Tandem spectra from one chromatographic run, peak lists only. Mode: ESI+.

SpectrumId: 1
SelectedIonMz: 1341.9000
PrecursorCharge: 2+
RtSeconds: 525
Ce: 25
mz: [183.1486, 211.1432, 310.2119, 315.1812, 373.2810, 381.2474, 537.3341, 559.3601, 636.4081, 763.5065]
I: [58, 80, 100, 43, 45, 56, 53, 47, 36, 47]

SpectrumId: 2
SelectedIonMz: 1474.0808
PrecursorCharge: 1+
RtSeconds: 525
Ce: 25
mz: [86.0968, 184.0728, 198.0886, 718.5366, 756.5524, 1474.0804]
I: [4, 100, 2, 11, 12, 4]

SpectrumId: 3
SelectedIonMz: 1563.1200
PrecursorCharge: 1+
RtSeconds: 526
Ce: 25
mz: [86.0968, 146.9814, 184.0728, 185.0766, 198.0881, 756.5522, 757.5553, 806.5667, 807.5691, 1563.1085]
I: [5, 2, 100, 6, 2, 5, 5, 4, 5, 3]

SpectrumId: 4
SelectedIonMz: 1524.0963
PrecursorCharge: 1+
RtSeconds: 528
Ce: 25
mz: [86.0968, 184.0729, 198.0887, 718.5364, 806.5674, 1524.0984]
I: [5, 100, 2, 9, 9, 3]

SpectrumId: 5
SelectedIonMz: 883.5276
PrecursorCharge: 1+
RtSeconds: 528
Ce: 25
mz: [86.0967, 124.9997, 184.0729, 185.0765, 283.0182, 601.5182, 623.4989, 883.5213]
I: [5, 2, 100, 11, 50, 6, 7, 11]

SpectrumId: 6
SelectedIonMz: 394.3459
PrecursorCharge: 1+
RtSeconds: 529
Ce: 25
mz: [394.3458]
I: [100]

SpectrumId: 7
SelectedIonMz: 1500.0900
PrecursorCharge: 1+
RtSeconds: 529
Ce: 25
mz: [86.0967, 184.0728, 198.0884, 718.5368, 744.5518, 756.5516, 782.5678, 1500.0939]
I: [5, 100, 2, 5, 4, 4, 5, 4]

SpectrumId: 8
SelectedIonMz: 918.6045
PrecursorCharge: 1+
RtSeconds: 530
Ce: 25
mz: [81.0703, 95.0858, 146.9813, 184.0731, 203.1796, 286.9894, 287.9939, 327.2883, 613.5171, 641.5398]
I: [4, 6, 4, 7, 6, 40, 5, 45, 100, 5]

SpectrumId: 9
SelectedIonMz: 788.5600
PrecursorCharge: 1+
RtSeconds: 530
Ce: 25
mz: [81.0703, 86.0968, 184.0728, 603.5258, 647.5013, 788.5598]
I: [2, 4, 100, 3, 21, 7]

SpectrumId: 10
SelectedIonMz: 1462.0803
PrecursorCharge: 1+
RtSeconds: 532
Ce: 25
mz: [86.0968, 184.0728, 718.5362, 744.5517, 1462.0789]
I: [3, 100, 10, 11, 4]

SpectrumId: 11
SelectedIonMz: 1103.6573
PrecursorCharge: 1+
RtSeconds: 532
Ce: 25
mz: [184.0732, 279.0384, 542.2987, 900.5749, 1103.6576]
I: [1, 1, 1, 2, 100]

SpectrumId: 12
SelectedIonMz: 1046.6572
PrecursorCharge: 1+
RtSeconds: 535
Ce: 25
mz: [884.6045, 1046.6562]
I: [10, 100]

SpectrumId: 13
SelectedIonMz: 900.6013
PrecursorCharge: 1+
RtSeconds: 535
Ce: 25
mz: [184.0729, 640.5366, 738.5446, 900.5993]
I: [1, 1, 1, 100]

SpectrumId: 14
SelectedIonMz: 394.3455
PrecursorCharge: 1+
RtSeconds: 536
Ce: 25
mz: [394.3458]
I: [100]

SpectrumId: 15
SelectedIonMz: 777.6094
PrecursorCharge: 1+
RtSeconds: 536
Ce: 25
mz: [86.0968, 104.1072, 184.0729, 185.0766, 636.5055, 777.6102]
I: [3, 2, 100, 3, 5, 11]

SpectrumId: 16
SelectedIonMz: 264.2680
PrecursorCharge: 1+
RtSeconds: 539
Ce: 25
mz: [82.0655, 264.2678]
I: [1, 100]

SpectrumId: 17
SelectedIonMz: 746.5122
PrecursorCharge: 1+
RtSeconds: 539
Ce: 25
mz: [86.0967, 184.0728, 185.0764, 186.0774, 385.2733]
I: [3, 100, 26, 11, 2]

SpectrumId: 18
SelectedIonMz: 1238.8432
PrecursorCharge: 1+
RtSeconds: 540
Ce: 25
mz: [203.1061, 219.1739, 259.1687, 415.1748, 691.3452, 731.4146, 747.4064, 803.4646, 857.4004, 1238.8416]
I: [4, 4, 100, 5, 8, 4, 7, 6, 6, 31]

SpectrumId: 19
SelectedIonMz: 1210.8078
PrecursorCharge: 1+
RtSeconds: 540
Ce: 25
mz: [219.1737, 221.1166, 259.1687, 563.2262, 619.2875, 691.3474, 747.4078, 803.4706, 857.4084, 913.4721]
I: [11, 18, 100, 8, 7, 19, 17, 21, 25, 13]

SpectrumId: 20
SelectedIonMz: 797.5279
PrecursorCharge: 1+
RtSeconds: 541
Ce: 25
mz: [120.9659, 184.0730, 185.0765, 186.0773, 195.0028, 207.9984, 339.2888, 441.2372, 459.2473, 797.5289]
I: [4, 41, 15, 10, 3, 2, 19, 7, 100, 15]

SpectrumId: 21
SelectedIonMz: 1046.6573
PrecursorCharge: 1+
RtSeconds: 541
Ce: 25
mz: [884.6044, 1046.6569]
I: [9, 100]

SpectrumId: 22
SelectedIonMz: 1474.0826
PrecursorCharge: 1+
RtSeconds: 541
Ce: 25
mz: [86.0968, 184.0729, 730.5364, 744.5525, 1474.0856]
I: [4, 100, 9, 9, 4]

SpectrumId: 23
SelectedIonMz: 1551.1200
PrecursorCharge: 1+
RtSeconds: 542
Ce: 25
mz: [86.0968, 184.0728, 185.0764, 198.0885, 744.5529, 745.5549, 806.5676, 807.5715, 1551.1124]
I: [4, 100, 6, 2, 6, 5, 6, 7, 3]

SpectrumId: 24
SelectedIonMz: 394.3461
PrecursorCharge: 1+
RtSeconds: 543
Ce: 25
mz: [394.3459]
I: [100]

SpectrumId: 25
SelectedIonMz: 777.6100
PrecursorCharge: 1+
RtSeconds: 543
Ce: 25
mz: [86.0968, 184.0728, 185.0764, 636.5050]
I: [4, 100, 8, 3]

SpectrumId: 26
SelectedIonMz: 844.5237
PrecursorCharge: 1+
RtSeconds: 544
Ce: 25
mz: [86.0968, 124.9996, 162.9553, 184.0728, 252.2679, 264.2680, 502.4969, 520.5073, 661.4556, 785.4499]
I: [11, 2, 16, 100, 2, 21, 3, 4, 4, 24]

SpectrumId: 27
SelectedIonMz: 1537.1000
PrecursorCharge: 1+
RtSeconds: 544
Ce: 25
mz: [86.0968, 184.0728, 185.0765, 730.5366, 731.5399, 806.5672, 807.5709, 1537.1005]
I: [4, 100, 6, 7, 6, 6, 7, 3]

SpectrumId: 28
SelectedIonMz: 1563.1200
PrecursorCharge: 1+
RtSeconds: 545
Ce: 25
mz: [86.0968, 184.0728, 185.0764, 756.5521, 757.5551, 806.5677, 807.5705, 1563.1150]
I: [4, 100, 6, 6, 6, 6, 7, 3]

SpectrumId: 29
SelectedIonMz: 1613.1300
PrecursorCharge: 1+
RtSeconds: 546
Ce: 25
mz: [86.0968, 184.0728, 185.0764, 806.5675, 807.5706]
I: [4, 100, 6, 11, 11]

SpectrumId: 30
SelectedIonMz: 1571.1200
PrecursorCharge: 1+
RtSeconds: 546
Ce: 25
mz: [86.0968, 184.0728, 185.0765, 764.5574, 765.5605, 806.5678, 807.5709]
I: [4, 100, 6, 6, 5, 6, 7]

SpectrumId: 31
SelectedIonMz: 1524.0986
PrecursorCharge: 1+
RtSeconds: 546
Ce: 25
mz: [86.0968, 184.0729, 185.0766, 718.5377, 806.5677, 1524.1007]
I: [4, 100, 3, 8, 8, 3]

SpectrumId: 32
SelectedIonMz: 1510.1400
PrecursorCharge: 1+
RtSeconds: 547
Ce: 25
mz: [86.0968, 184.0728, 185.0765, 703.5735, 704.5773, 806.5676, 807.5705]
I: [3, 100, 6, 3, 2, 5, 5]

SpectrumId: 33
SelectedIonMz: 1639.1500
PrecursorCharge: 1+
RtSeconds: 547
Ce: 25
mz: [86.0968, 184.0728, 185.0765, 806.5678, 807.5707, 832.5834, 833.5867]
I: [5, 100, 6, 6, 5, 5, 6]

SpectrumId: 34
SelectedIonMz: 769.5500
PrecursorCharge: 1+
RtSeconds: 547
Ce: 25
mz: [86.0968, 146.9815, 184.0729, 185.0766, 186.0771, 623.5018, 645.4838]
I: [4, 30, 100, 14, 3, 9, 85]

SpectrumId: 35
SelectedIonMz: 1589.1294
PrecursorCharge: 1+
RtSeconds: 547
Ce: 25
mz: [86.0968, 184.0728, 185.0765, 782.5675, 783.5710, 806.5674, 807.5705, 1589.1315]
I: [4, 100, 6, 5, 5, 5, 5, 2]

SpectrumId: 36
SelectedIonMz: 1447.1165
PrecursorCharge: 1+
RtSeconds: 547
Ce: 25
mz: [86.0968, 184.0728, 703.5732, 744.5521, 1447.1179]
I: [3, 100, 5, 9, 2]

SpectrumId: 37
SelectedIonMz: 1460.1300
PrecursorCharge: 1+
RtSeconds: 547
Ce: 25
mz: [86.0968, 104.1071, 184.0728, 185.0765, 438.0606, 703.5731, 704.5775, 756.5523, 757.5564, 1460.1112]
I: [3, 3, 100, 7, 3, 3, 3, 5, 5, 2]

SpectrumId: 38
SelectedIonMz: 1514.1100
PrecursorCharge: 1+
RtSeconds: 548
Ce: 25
mz: [86.0968, 184.0729, 185.0765, 186.0775, 706.5370, 707.5404, 806.5688, 807.5707, 808.5747, 1514.1100]
I: [4, 100, 15, 5, 3, 4, 2, 5, 4, 3]

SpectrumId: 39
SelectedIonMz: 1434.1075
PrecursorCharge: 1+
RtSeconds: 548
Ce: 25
mz: [86.0968, 104.1072, 184.0729, 185.0766, 438.0611, 703.5724, 704.5772, 730.5361, 731.5399]
I: [4, 3, 100, 7, 4, 3, 2, 4, 4]

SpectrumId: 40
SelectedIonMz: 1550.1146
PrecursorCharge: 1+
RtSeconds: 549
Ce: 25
mz: [86.0968, 184.0728, 744.5522, 806.5673, 1550.1139]
I: [4, 100, 9, 10, 3]

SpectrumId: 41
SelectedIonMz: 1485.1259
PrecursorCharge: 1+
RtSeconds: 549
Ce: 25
mz: [86.0968, 104.1072, 184.0728, 703.5733, 782.5674]
I: [3, 2, 100, 5, 8]

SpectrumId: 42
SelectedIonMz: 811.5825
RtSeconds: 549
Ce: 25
mz: [86.0968, 184.0729, 185.0765, 186.0774, 187.0809, 188.0825, 811.5915]
I: [6, 100, 38, 37, 10, 3, 10]

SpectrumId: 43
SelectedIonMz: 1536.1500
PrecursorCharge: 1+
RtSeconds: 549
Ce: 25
mz: [86.0968, 184.0728, 185.0765, 703.5737, 704.5770, 832.5834, 833.5870]
I: [3, 100, 6, 2, 2, 4, 5]

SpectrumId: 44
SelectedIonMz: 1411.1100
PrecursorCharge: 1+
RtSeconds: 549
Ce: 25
mz: [86.0968, 184.0728, 185.0764, 186.0774, 704.5773, 706.5368, 707.5403, 708.5433, 1411.1090]
I: [3, 100, 14, 3, 3, 3, 4, 2, 2]

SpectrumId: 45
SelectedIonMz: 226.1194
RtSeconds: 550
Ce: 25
mz: [86.0968, 124.9997, 184.0728, 226.1198]
I: [8, 6, 100, 56]

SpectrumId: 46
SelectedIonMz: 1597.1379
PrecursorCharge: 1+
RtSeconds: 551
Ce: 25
mz: [86.0968, 184.0729, 185.0765, 764.5572, 765.5612, 832.5832, 833.5873]
I: [4, 100, 6, 4, 4, 4, 5]

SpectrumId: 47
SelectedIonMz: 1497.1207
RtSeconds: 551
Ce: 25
mz: [86.0968, 184.0728, 185.0764, 706.5363, 707.5399, 790.5724, 791.5760, 1497.1106]
I: [4, 100, 6, 5, 4, 4, 5, 3]

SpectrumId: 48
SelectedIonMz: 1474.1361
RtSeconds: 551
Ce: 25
mz: [86.0968, 184.0729, 185.0765, 703.5727, 704.5766, 770.5683, 771.5718, 1474.1288]
I: [4, 100, 8, 2, 2, 4, 4, 2]

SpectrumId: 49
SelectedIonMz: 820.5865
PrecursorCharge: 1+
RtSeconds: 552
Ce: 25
mz: [86.0968, 184.0728, 820.5844]
I: [4, 100, 4]

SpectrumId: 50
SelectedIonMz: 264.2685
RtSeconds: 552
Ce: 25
mz: [82.0656, 264.2679]
I: [1, 100]

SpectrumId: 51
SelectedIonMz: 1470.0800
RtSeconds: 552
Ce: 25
mz: [86.0968, 184.0729, 706.5368, 764.5574, 1470.0897]
I: [4, 100, 11, 10, 3]

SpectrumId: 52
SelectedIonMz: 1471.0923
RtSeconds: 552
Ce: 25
mz: [86.0968, 184.0729, 185.0765, 198.0886, 706.5372, 707.5403, 764.5577, 765.5605, 1471.0908]
I: [4, 100, 7, 2, 7, 6, 6, 7, 3]

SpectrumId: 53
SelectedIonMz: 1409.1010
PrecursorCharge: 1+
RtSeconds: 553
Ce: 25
mz: [86.0968, 184.0728, 703.5736, 706.5369, 1409.1040]
I: [3, 100, 5, 9, 2]

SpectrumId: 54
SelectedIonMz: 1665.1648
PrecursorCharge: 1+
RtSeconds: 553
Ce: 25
mz: [86.0968, 184.0729, 185.0765, 832.5833, 833.5867]
I: [4, 100, 6, 12, 12]

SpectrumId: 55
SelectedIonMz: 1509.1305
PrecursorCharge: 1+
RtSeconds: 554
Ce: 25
mz: [86.0968, 184.0728, 703.5734, 806.5676]
I: [4, 100, 4, 8]

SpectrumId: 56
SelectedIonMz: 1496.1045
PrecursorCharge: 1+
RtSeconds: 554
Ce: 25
mz: [86.0968, 184.0728, 198.0886, 706.5367, 790.5726, 1496.1042]
I: [4, 100, 2, 10, 11, 3]

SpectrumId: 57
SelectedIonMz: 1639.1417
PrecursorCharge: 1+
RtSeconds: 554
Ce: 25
mz: [86.0968, 184.0728, 185.0764, 806.5672, 807.5713, 832.5828, 833.5867]
I: [4, 100, 6, 6, 6, 6, 6]

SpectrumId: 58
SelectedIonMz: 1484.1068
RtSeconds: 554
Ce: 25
mz: [86.0968, 104.1071, 184.0728, 185.0764, 198.0885, 706.5369, 707.5403, 778.5731, 1484.1064]
I: [5, 2, 100, 5, 4, 7, 3, 9, 4]

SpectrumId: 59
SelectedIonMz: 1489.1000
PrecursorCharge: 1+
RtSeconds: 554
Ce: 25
mz: [86.0968, 184.0728, 185.0764, 706.5367, 707.5403, 782.5676, 783.5706, 1489.1007]
I: [3, 100, 7, 7, 6, 6, 7, 4]

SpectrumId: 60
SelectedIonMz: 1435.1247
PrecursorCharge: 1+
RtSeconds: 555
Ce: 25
mz: [86.0968, 184.0728, 703.5732, 728.5182, 729.5211, 732.5523, 1435.1104]
I: [4, 100, 5, 2, 2, 9, 3]

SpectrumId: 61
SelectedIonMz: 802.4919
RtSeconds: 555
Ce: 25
mz: [86.0968, 104.1073, 184.0729, 283.9972, 301.0002, 335.1900, 510.2516, 518.2561, 536.2664, 756.4853]
I: [7, 2, 100, 4, 4, 3, 2, 3, 24, 2]

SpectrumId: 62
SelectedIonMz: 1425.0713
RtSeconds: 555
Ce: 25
mz: [86.0968, 184.0728, 185.0764, 706.5358, 707.5392, 718.5373, 719.5387, 1425.0724]
I: [3, 100, 8, 6, 6, 6, 6, 6]

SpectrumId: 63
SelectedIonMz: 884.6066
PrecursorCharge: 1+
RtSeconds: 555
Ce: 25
mz: [184.0729, 722.5502, 884.6040]
I: [5, 1, 100]

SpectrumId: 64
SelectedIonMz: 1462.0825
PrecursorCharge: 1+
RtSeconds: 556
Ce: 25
mz: [86.0968, 146.9814, 184.0728, 198.0886, 706.5367, 730.5283, 756.5506, 1462.0829]
I: [5, 3, 100, 3, 9, 2, 11, 5]

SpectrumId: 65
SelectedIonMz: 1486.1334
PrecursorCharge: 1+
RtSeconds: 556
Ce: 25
mz: [86.0968, 146.9814, 184.0728, 185.0764, 198.0886, 571.4691, 695.4603, 754.5338, 782.5671, 783.5706]
I: [5, 2, 100, 7, 3, 2, 2, 5, 3, 4]

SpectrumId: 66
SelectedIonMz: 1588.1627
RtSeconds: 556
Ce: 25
mz: [86.0968, 146.9813, 184.0729, 542.4895, 543.4933, 666.4817, 667.4857, 725.5549, 726.5586, 756.5508]
I: [9, 6, 100, 14, 7, 18, 12, 20, 15, 6]

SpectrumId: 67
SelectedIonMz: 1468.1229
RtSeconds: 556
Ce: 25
mz: [86.0967, 184.0728, 185.0764, 186.0774, 733.5550, 734.5587, 735.5623, 1468.1149]
I: [4, 100, 16, 7, 4, 7, 4, 4]

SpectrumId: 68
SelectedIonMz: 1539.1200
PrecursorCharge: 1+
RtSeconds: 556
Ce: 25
mz: [86.0968, 184.0728, 185.0764, 706.5364, 707.5397, 832.5829, 833.5865, 1539.1173]
I: [4, 100, 6, 6, 5, 5, 7, 3]

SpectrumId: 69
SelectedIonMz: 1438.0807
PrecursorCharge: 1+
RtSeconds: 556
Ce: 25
mz: [86.0968, 184.0729, 706.5370, 732.5526, 1438.0820]
I: [3, 100, 13, 13, 5]

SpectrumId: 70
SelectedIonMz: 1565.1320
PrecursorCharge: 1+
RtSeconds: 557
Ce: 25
mz: [86.0968, 184.0728, 185.0764, 732.5526, 733.5557, 832.5833, 833.5865, 1565.1327]
I: [4, 100, 6, 6, 5, 5, 6, 2]

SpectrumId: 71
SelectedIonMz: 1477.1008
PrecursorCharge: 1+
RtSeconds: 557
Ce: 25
mz: [86.0967, 184.0728, 185.0764, 706.5366, 732.5522, 733.5555, 744.5529, 745.5562, 771.5714, 1477.1006]
I: [4, 100, 7, 3, 4, 4, 4, 4, 3, 5]

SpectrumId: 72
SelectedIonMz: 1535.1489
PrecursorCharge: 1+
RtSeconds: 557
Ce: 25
mz: [86.0968, 184.0729, 703.5732, 832.5829]
I: [4, 100, 4, 8]

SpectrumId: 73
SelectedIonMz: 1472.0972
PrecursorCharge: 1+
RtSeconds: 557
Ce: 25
mz: [86.0968, 184.0728, 706.5373, 732.5524, 740.5573, 766.5723, 1472.1012]
I: [3, 100, 4, 5, 4, 7, 3]

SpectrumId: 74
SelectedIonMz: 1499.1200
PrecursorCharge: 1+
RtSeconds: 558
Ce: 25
mz: [86.0968, 184.0728, 185.0764, 198.0885, 732.5524, 733.5552, 766.5720, 767.5755, 1499.1183]
I: [4, 100, 7, 2, 4, 4, 7, 8, 4]

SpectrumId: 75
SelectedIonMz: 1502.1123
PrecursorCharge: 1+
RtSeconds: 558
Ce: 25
mz: [86.0968, 184.0729, 198.0886, 732.5522, 770.5691, 1502.1108]
I: [4, 100, 2, 11, 11, 4]

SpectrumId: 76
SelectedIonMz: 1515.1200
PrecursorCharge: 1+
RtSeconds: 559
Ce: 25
mz: [86.0967, 184.0728, 185.0764, 198.0885, 732.5521, 733.5555, 782.5674, 783.5705, 1515.1155]
I: [4, 100, 7, 2, 6, 5, 5, 6, 3]

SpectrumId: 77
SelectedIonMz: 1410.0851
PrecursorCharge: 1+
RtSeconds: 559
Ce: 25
mz: [86.0968, 184.0729, 678.5421, 732.5526, 1410.0869]
I: [3, 100, 14, 8, 4]

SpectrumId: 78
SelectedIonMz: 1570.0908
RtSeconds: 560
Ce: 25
mz: [86.0967, 184.0728, 185.0764, 186.0778, 732.5521, 733.5553, 734.5565]
I: [3, 100, 10, 2, 9, 11, 4]

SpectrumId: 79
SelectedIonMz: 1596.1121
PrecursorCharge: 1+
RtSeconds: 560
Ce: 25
mz: [86.0968, 184.0729, 185.0765, 732.5521, 733.5561]
I: [2, 100, 6, 12, 11]

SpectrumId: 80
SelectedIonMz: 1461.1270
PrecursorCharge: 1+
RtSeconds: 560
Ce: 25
mz: [86.0968, 184.0728, 729.5909, 732.5526, 1461.1313]
I: [3, 100, 5, 9, 2]

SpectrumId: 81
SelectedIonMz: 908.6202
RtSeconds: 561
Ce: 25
mz: [81.0705, 95.0859, 121.1009, 184.0730, 265.2520, 283.0181, 339.2890, 603.5335, 631.5422, 649.5171]
I: [3, 5, 3, 23, 7, 13, 5, 100, 3, 4]

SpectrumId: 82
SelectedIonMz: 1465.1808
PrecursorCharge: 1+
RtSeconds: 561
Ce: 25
mz: [86.0968, 184.0728, 185.0764, 732.5523, 733.5558]
I: [3, 100, 7, 13, 13]

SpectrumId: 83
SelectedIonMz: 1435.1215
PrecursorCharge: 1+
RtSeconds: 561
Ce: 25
mz: [86.0968, 184.0728, 703.5712, 732.5524, 1435.1132]
I: [3, 100, 5, 8, 2]

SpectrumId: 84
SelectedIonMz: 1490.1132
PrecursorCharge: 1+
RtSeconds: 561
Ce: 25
mz: [86.0968, 184.0728, 732.5526, 758.5676, 1490.1139]
I: [3, 100, 11, 11, 4]

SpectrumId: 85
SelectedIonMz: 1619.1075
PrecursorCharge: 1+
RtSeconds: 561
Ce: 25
mz: [86.0968, 184.0728, 732.5520]
I: [2, 100, 24]

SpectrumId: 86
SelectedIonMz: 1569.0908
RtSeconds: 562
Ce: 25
mz: [86.0968, 184.0729, 185.0765, 732.5521, 733.5560]
I: [3, 100, 9, 11, 8]

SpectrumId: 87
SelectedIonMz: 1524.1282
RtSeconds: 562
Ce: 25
mz: [86.0968, 184.0729, 198.0885, 732.5526, 792.5882, 1524.1302]
I: [4, 100, 2, 7, 12, 3]

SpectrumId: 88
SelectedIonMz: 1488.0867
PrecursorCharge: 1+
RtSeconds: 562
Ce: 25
mz: [86.0968, 146.9815, 184.0729, 571.4691, 572.4717, 696.4637, 754.5343, 755.5377, 756.5452, 1488.0931]
I: [9, 13, 100, 7, 9, 8, 12, 19, 17, 7]

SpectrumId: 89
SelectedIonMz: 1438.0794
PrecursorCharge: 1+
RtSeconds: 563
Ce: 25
mz: [86.0968, 184.0729, 706.5370, 732.5525, 1438.0837]
I: [3, 100, 11, 12, 5]

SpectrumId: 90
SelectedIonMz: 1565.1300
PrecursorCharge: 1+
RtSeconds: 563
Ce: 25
mz: [86.0968, 184.0729, 185.0765, 732.5525, 733.5558, 782.5679, 783.5705, 832.5829, 833.5866, 1565.1288]
I: [3, 100, 6, 5, 4, 3, 3, 4, 5, 3]

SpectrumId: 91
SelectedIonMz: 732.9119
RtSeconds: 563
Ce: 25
mz: [86.0968, 184.0728]
I: [3, 100]

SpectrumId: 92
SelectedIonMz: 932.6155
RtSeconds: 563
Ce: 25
mz: [81.0703, 85.1016, 91.0546, 95.0859, 109.1013, 119.0857, 133.1012, 203.1792, 341.3044, 627.5333]
I: [4, 3, 3, 5, 3, 4, 3, 6, 48, 100]

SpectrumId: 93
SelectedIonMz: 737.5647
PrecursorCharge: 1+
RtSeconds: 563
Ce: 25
mz: [86.0968, 87.1002, 124.9999, 184.0729, 185.0764, 186.0774, 187.0808, 188.0821, 552.5055, 737.5671]
I: [6, 2, 2, 100, 56, 80, 26, 9, 6, 12]

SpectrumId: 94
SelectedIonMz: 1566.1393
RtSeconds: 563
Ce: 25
mz: [86.0968, 184.0728, 185.0764, 732.5526, 733.5558, 783.5710, 834.5967, 1566.1379]
I: [4, 100, 8, 5, 2, 3, 4, 3]

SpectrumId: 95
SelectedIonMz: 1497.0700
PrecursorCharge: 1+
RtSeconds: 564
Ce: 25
mz: [86.0968, 184.0729, 185.0764, 732.5523, 733.5554]
I: [3, 100, 7, 13, 12]

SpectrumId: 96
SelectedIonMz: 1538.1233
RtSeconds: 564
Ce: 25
mz: [86.0968, 184.0729, 198.0885, 732.5522, 806.5671, 1538.1180]
I: [5, 100, 2, 11, 11, 4]

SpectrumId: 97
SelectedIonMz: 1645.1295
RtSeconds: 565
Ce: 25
mz: [86.0968, 184.0729, 732.5522, 758.5670, 782.5682]
I: [3, 100, 4, 18, 2]

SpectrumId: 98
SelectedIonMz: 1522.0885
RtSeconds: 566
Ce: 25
mz: [86.0968, 184.0728, 732.5526, 758.5674]
I: [3, 100, 4, 18]

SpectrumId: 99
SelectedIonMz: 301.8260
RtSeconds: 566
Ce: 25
mz: [95.0858, 95.9574, 239.2010, 242.1775, 249.1862, 267.1218, 267.1942, 284.2911, 285.2051]
I: [31, 31, 42, 35, 58, 34, 100, 46, 32]

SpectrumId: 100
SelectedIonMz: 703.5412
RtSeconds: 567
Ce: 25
mz: [86.0968, 184.0729]
I: [3, 100]

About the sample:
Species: Homo sapiens
Instrument: ABI Sciex 6600 TripleTOF
Study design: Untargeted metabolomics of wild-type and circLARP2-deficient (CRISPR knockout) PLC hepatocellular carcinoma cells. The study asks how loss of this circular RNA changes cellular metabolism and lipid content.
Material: Cultured cells
Strain: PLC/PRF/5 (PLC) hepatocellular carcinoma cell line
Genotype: wild type
Run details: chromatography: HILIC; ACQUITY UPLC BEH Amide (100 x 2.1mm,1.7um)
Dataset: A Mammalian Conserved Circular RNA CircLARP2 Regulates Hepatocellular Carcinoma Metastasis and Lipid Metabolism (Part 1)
